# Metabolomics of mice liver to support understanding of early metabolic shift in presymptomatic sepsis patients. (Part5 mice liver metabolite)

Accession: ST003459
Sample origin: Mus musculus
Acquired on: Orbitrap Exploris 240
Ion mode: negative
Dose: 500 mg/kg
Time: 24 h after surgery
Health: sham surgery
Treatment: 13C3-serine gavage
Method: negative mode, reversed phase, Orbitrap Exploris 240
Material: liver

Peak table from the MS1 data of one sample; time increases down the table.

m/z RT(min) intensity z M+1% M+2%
203.074 12.41 3.9e4 - - -
456.132 12.41 3.7e4 - - -
417.849 12.43 3.8e4 - - -
462.878 12.44 5.8e4 - - -
324.908 12.44 3.6e4 - - -
128.871 12.45 3.6e4 - - -
102.933 12.46 8.3e4 - - -
223.951 12.46 5.5e4 - - -
187.889 12.46 3.7e4 - - -
219.951 12.48 1.4e5 - - -
223.901 12.48 1.3e5 - - -
259.872 12.48 9.6e4 - - -
410.812 12.48 5.6e4 - - -
519.778 12.48 4.8e4 - - -
418.846 12.48 4.6e4 - - -
162.934 12.48 4.5e4 - - -
182.902 12.48 4.4e4 - - -
202.929 12.48 4.1e4 - - -
367.877 12.48 3.8e4 - - -
437.814 12.48 3.8e4 - - -
522.776 12.48 3.7e4 - - -
624.707 12.49 4.2e4 - - -
189.940 12.49 3.7e4 - - -
384.874 12.50 3.9e4 - - -
183.856 12.51 2.7e5 - - -
201.866 12.51 2.4e5 - - -
212.911 12.51 2.2e5 - - -
350.858 12.51 1.6e5 - - -
500.784 12.51 1.4e5 - - -
241.914 12.51 1.2e5 - - -
145.923 12.51 1.2e5 - - -
498.785 12.51 1.2e5 - - -
561.866 12.51 1.2e5 - - -
597.790 12.51 1.1e5 - - -
406.862 12.51 1.1e5 - - -
102.934 12.51 9.5e4 - - -
262.858 12.51 9.2e4 - - -
280.869 12.51 9.0e4 - - -
583.810 12.51 8.7e4 - - -
482.811 12.51 4.3e4 - - -
550.799 12.51 4.1e4 - - -
357.922 12.51 4.0e4 - - -
270.971 12.53 4.4e4 - - -
257.919 12.54 4.3e4 - - -
219.951 12.56 1.3e5 - - -
216.871 12.56 5.2e4 - - -
553.877 12.57 3.7e4 - - -
172.894 12.61 4.9e4 - - -
556.720 12.61 4.0e4 - - -
219.950 12.62 1.0e5 - - -
231.871 12.62 4.7e4 - - -
455.786 12.63 3.8e4 - - -
102.933 12.65 6.9e4 - - -
266.896 12.65 4.0e4 - - -
624.754 12.65 3.8e4 - - -
305.870 12.66 4.2e4 - - -
297.925 12.66 3.8e4 - - -
285.853 12.66 3.7e4 - - -
324.908 12.66 3.7e4 - - -
228.897 12.66 3.7e4 - - -
223.901 12.67 1.1e5 - - -
462.878 12.67 8.1e4 - - -
327.831 12.67 4.8e4 - - -
385.163 12.68 3.7e4 - - -
219.951 12.69 1.2e5 - - -
224.909 12.69 3.9e4 - - -
669.749 12.69 3.8e4 - - -
304.915 12.71 4.6e4 - - -
200.859 12.72 1.7e5 - - -
500.785 12.72 1.6e5 - - -
515.823 12.72 1.5e5 - - -
527.808 12.72 6.7e4 - - -
436.132 12.72 4.8e4 - - -
350.858 12.72 4.5e4 - - -
539.825 12.72 3.7e4 - - -
157.863 12.73 3.9e4 - - -
342.854 12.73 3.7e4 - - -
309.857 12.74 4.6e4 - - -
489.826 12.76 5.5e4 - - -
223.901 12.77 1.1e5 - - -
397.139 12.77 4.2e4 - - -
219.951 12.78 1.3e5 - - -
372.901 12.78 4.3e4 - - -
147.935 12.78 4.0e4 - - -
116.929 12.79 2.7e5 - - -
98.939 12.79 2.7e5 - - -
134.895 12.79 2.0e5 - - -
145.924 12.79 1.9e5 - - -
212.911 12.79 1.4e5 - - -
183.856 12.79 1.4e5 - - -
83.931 12.79 1.1e5 - - -
235.827 12.79 1.1e5 - - -
174.926 12.79 1.1e5 - - -
132.923 12.79 9.1e4 - - -
147.947 12.79 7.7e4 - - -
175.962 12.79 6.6e4 - - -
251.915 12.79 5.6e4 - - -
350.858 12.79 5.6e4 - - -
482.811 12.79 4.3e4 - - -
202.929 12.79 4.1e4 - - -
320.834 12.79 4.0e4 - - -
561.865 12.79 3.9e4 - - -
654.720 12.79 3.7e4 - - -
166.994 12.80 3.7e4 - - -
102.933 12.82 6.7e4 - - -
478.777 12.82 5.3e4 - - -
236.879 12.82 4.8e4 - - -
754.740 12.82 4.7e4 - - -
793.690 12.82 4.6e4 - - -
394.817 12.82 3.8e4 - - -
214.880 12.82 3.8e4 - - -
436.132 12.83 4.5e4 - - -
624.707 12.84 3.8e4 - - -
271.874 12.85 4.6e4 - - -
156.895 12.85 3.8e4 - - -
462.877 12.86 6.1e4 - - -
244.884 12.88 4.1e4 - - -
102.933 12.89 8.7e4 - - -
308.863 12.89 4.2e4 - - -
304.915 12.91 5.0e4 - - -
519.778 12.91 4.2e4 - - -
292.883 12.91 3.7e4 - - -
133.907 12.94 2.0e5 - - -
365.884 12.94 4.4e4 - - -
124.891 12.95 5.1e4 - - -
223.901 12.96 1.3e5 - - -
224.909 12.96 4.6e4 - - -
455.786 12.96 3.9e4 - - -
266.896 12.96 3.8e4 - - -
199.887 12.96 3.8e4 - - -
178.961 12.96 3.7e4 - - -
173.876 12.97 3.6e4 - - -
102.933 12.98 6.7e4 - - -
582.511 12.99 6.2e4 - - -
349.867 12.99 5.5e4 - - -
611.718 12.99 5.2e4 - - -
539.897 12.99 3.8e4 - - -
464.164 13.00 1.9e5 1 25 -
477.141 13.00 8.5e4 - - -
766.053 13.00 7.2e4 - - -
756.025 13.00 4.3e4 - - -
598.854 13.00 4.0e4 - - -
454.135 13.01 2.4e5 1 22 64
414.851 13.01 4.2e4 - - -
474.193 13.02 1.1e5 1 27 -
487.170 13.02 5.4e4 - - -
288.936 13.02 4.5e4 - - -
526.137 13.02 4.5e4 - - -
429.267 13.02 3.8e4 - - -
466.161 13.03 8.0e4 - - -
536.166 13.03 4.6e4 - - -
754.740 13.03 4.4e4 - - -
102.934 13.05 7.2e4 - - -
141.936 13.05 4.0e4 - - -
114.949 13.06 4.2e4 - - -
133.904 13.08 3.7e4 - - -
274.960 13.09 3.9e4 - - -
223.901 13.10 1.1e5 - - -
102.934 13.10 7.7e4 - - -
218.952 13.10 4.0e4 - - -
463.890 13.13 4.4e4 - - -
507.876 13.13 3.8e4 - - -
219.951 13.14 1.2e5 - - -
466.795 13.14 3.7e4 - - -
538.802 13.15 4.2e4 - - -
474.781 13.15 4.0e4 - - -
261.881 13.15 3.8e4 - - -
223.901 13.18 1.2e5 - - -
573.789 13.18 4.6e4 - - -
598.854 13.18 4.4e4 - - -
188.888 13.19 5.3e4 - - -
184.890 13.19 4.1e4 - - -
102.933 13.21 6.6e4 - - -
251.938 13.21 5.1e4 - - -
372.901 13.21 4.7e4 - - -
156.895 13.21 4.1e4 - - -
270.971 13.22 5.9e4 - - -
654.806 13.22 4.3e4 - - -
455.787 13.22 3.9e4 - - -
191.932 13.24 4.7e4 - - -
209.919 13.25 5.1e4 - - -
676.798 13.26 7.2e4 - - -
672.780 13.26 4.2e4 - - -
172.894 13.30 4.1e4 - - -
297.925 13.30 3.9e4 - - -
318.798 13.31 4.4e4 - - -
793.691 13.32 4.0e4 - - -
384.874 13.32 3.8e4 - - -
219.951 13.34 1.1e5 - - -
251.915 13.34 4.0e4 - - -
128.871 13.34 3.9e4 - - -
216.870 13.36 4.1e4 - - -
159.887 13.36 3.8e4 - - -
688.753 13.38 5.4e4 - - -
257.920 13.38 3.8e4 - - -
358.841 13.40 4.6e4 - - -
619.767 13.40 4.4e4 - - -
184.890 13.40 4.1e4 - - -
304.915 13.41 5.2e4 - - -
176.949 13.42 4.6e4 - - -
134.895 13.44 1.4e5 - - -
678.796 13.44 3.8e4 - - -
398.887 13.44 3.8e4 - - -
162.934 13.45 5.2e4 - - -
527.808 13.45 4.4e4 - - -
483.792 13.45 3.8e4 - - -
175.962 13.46 6.0e4 - - -
260.917 13.46 4.4e4 - - -
219.951 13.47 1.4e5 - - -
309.857 13.47 5.5e4 - - -
550.800 13.47 4.9e4 - - -
228.897 13.47 3.7e4 - - -
210.867 13.51 4.7e4 - - -
318.798 13.51 3.7e4 - - -
102.934 13.52 8.8e4 - - -
259.872 13.52 4.4e4 - - -
418.846 13.52 4.4e4 - - -
174.952 13.52 3.8e4 - - -
308.864 13.53 4.8e4 - - -
393.894 13.53 4.8e4 - - -
327.831 13.53 4.5e4 - - -
518.831 13.53 3.9e4 - - -
327.906 13.54 3.7e4 - - -
212.921 13.55 6.8e4 - - -
519.778 13.56 4.8e4 - - -
384.874 13.56 4.4e4 - - -
155.897 13.56 3.8e4 - - -
464.803 13.57 3.6e4 - - -
294.880 13.58 4.6e4 - - -
579.813 13.58 4.5e4 - - -
365.884 13.58 3.8e4 - - -
154.974 13.59 3.8e4 - - -
201.866 13.60 4.6e4 - - -
271.874 13.60 3.7e4 - - -
407.879 13.62 4.1e4 - - -
227.901 13.63 5.0e4 - - -
223.901 13.64 1.4e5 - - -
417.849 13.64 3.9e4 - - -
591.762 13.64 3.8e4 - - -
256.868 13.65 4.8e4 - - -
89.941 13.65 4.4e4 - - -
544.818 13.66 4.6e4 - - -
754.740 13.66 4.0e4 - - -
266.896 13.67 3.7e4 - - -
672.781 13.68 3.8e4 - - -
297.925 13.69 3.8e4 - - -
257.920 13.70 4.6e4 - - -
641.776 13.70 3.8e4 - - -
619.767 13.71 4.7e4 - - -
174.926 13.74 4.5e4 - - -
223.902 13.75 1.3e5 - - -
149.004 13.75 4.3e4 - - -
611.717 13.76 5.1e4 - - -
200.859 13.77 1.1e5 - - -
157.863 13.77 4.6e4 - - -
235.827 13.77 4.3e4 - - -
228.897 13.77 4.0e4 - - -
102.934 13.78 8.5e4 - - -
657.717 13.78 4.8e4 - - -
579.812 13.78 4.2e4 - - -
462.878 13.80 6.5e4 - - -
289.895 13.80 5.5e4 - - -
302.874 13.80 4.9e4 - - -
184.890 13.80 4.3e4 - - -
474.781 13.80 3.6e4 - - -
130.984 13.81 3.8e4 - - -
221.843 13.82 4.1e4 - - -
219.951 13.85 1.2e5 - - -
250.884 13.85 4.1e4 - - -
598.854 13.86 3.8e4 - - -
754.740 13.87 4.1e4 - - -
216.870 13.88 4.5e4 - - -
271.874 13.88 4.5e4 - - -
156.895 13.88 4.2e4 - - -
306.925 13.88 4.0e4 - - -
102.934 13.90 8.6e4 - - -
214.880 13.90 4.3e4 - - -
159.887 13.90 4.2e4 - - -
219.951 13.92 1.3e5 - - -
223.901 13.92 1.1e5 - - -
519.778 13.93 4.2e4 - - -
500.784 13.93 4.0e4 - - -
418.846 13.93 3.9e4 - - -
230.905 13.93 3.8e4 - - -
147.935 13.93 3.6e4 - - -
175.962 13.94 7.1e4 - - -
124.891 13.95 4.0e4 - - -
157.863 13.95 3.8e4 - - -
541.823 13.97 4.7e4 - - -
191.932 13.99 5.6e4 - - -
507.876 13.99 3.8e4 - - -
223.901 14.00 1.1e5 - - -
672.780 14.01 4.1e4 - - -
325.907 14.02 3.6e4 - - -
304.915 14.03 6.3e4 - - -
206.855 14.03 4.4e4 - - -
624.755 14.03 4.2e4 - - -
210.867 14.03 4.0e4 - - -
274.960 14.03 3.9e4 - - -
289.895 14.04 4.2e4 - - -
166.994 14.04 3.9e4 - - -
154.974 14.04 3.8e4 - - -
98.939 14.08 2.5e5 - - -
350.858 14.08 2.2e5 - - -
259.872 14.08 2.1e5 - - -
145.923 14.08 2.1e5 - - -
597.791 14.08 2.1e5 - - -
241.914 14.08 1.7e5 - - -
601.765 14.08 1.6e5 - - -
184.856 14.08 1.6e5 - - -
498.785 14.08 1.6e5 - - -
262.858 14.08 1.6e5 - - -
235.827 14.08 1.6e5 - - -
561.865 14.08 1.2e5 - - -
312.837 14.08 1.1e5 - - -
127.942 14.08 8.8e4 - - -
114.949 14.08 7.0e4 - - -
321.872 14.08 6.4e4 - - -
231.871 14.08 5.8e4 - - -
526.810 14.08 5.6e4 - - -
482.811 14.08 5.5e4 - - -
342.825 14.08 5.2e4 - - -
202.929 14.08 5.0e4 - - -
120.908 14.08 4.5e4 - - -
793.690 14.09 3.9e4 - - -
251.915 14.09 3.8e4 - - -
219.951 14.12 1.5e5 - - -
468.816 14.12 3.7e4 - - -
263.866 14.13 6.3e4 - - -
754.740 14.13 3.7e4 - - -
582.881 14.14 4.1e4 - - -
384.874 14.16 4.4e4 - - -
218.952 14.16 4.0e4 - - -
131.944 14.16 3.9e4 - - -
204.018 14.16 3.7e4 - - -
544.819 14.17 3.7e4 - - -
349.867 14.20 4.2e4 - - -
518.832 14.20 4.0e4 - - -
285.853 14.21 4.6e4 - - -
223.901 14.22 1.3e5 - - -
156.895 14.22 4.8e4 - - -
462.878 14.24 6.2e4 - - -
195.855 14.25 3.9e4 - - -
397.138 14.26 3.8e4 - - -
259.872 14.27 5.5e4 - - -
86.947 14.27 4.5e4 - - -
260.902 14.27 4.1e4 - - -
550.800 14.28 3.7e4 - - -
654.806 14.30 3.8e4 - - -
224.909 14.32 4.1e4 - - -
220.945 14.33 4.4e4 - - -
233.890 14.34 5.4e4 - - -
294.880 14.34 4.3e4 - - -
257.920 14.34 3.8e4 - - -
130.984 14.34 3.7e4 - - -
390.873 14.35 4.8e4 - - -
223.902 14.36 1.4e5 - - -
260.917 14.36 5.4e4 - - -
604.792 14.36 5.2e4 - - -
393.894 14.36 4.6e4 - - -
181.907 14.36 4.4e4 - - -
244.884 14.36 4.3e4 - - -
327.832 14.36 3.7e4 - - -
417.849 14.37 3.7e4 - - -
465.166 14.38 4.5e4 - - -
669.750 14.38 4.4e4 - - -
162.934 14.38 4.1e4 - - -
456.132 14.39 9.6e4 - - -
487.170 14.39 7.4e4 - - -
276.896 14.39 5.4e4 - - -
473.191 14.39 5.0e4 - - -
349.903 14.39 5.0e4 - - -
501.155 14.39 3.9e4 - - -
155.897 14.39 3.7e4 - - -
413.195 14.40 2.3e5 - - -
450.184 14.40 1.6e5 1 26 -
454.135 14.40 1.6e5 - - -
402.164 14.40 1.2e5 - - -
445.239 14.40 7.0e4 - - -
426.172 14.40 6.2e4 - - -
503.155 14.40 4.8e4 - - -
384.194 14.40 4.6e4 - - -
463.890 14.40 4.2e4 - - -
754.740 14.40 4.2e4 - - -
460.213 14.42 1.9e5 - - -
102.934 14.42 9.2e4 - - -
633.167 14.42 7.7e4 1 65 -
466.161 14.42 6.6e4 - - -
440.156 14.42 6.4e4 - - -
446.103 14.42 6.2e4 - - -
191.932 14.42 4.9e4 - - -
672.780 14.42 3.8e4 - - -
565.096 14.42 3.8e4 - - -
290.890 14.42 3.7e4 - - -
444.106 14.43 8.9e4 - - -
575.125 14.43 6.3e4 - - -
553.876 14.43 4.6e4 - - -
182.902 14.43 4.1e4 - - -
186.934 14.43 4.1e4 - - -
349.867 14.44 4.9e4 - - -
